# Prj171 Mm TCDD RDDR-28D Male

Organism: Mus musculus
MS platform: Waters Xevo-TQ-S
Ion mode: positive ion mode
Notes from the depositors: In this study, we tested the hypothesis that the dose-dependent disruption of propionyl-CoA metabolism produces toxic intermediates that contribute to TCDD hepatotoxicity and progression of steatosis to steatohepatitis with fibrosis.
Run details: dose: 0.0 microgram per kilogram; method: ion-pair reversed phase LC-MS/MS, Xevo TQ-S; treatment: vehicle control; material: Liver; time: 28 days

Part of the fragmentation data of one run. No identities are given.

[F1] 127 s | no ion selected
# > 30 %
150.100	194.000
# ≤ 5 %
208.000

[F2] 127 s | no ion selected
# > 30 %
150.100	194.000

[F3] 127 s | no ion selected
# > 30 %
150.100	194.000
# ≤ 5 %
156.100

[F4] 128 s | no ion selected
# > 30 %
150.100	194.000
# 5–30 %
156.100

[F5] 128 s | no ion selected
# > 30 %
150.100	194.000

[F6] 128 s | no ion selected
# > 30 %
150.100	194.000

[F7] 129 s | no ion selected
# > 30 %
150.100	194.000
# 5–30 %
156.100

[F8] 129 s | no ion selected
# > 30 %
150.100	194.000
# 5–30 %
208.000
# ≤ 5 %
156.100

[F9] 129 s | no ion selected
# > 30 %
150.100	194.000
# 5–30 %
208.000

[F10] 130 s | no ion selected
# > 30 %
150.100	194.000
# 5–30 %
208.000	156.100

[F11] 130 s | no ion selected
# > 30 %
150.100	194.000
# 5–30 %
208.000	156.100

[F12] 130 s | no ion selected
# > 30 %
150.100	194.000
# 5–30 %
208.000
# ≤ 5 %
156.100
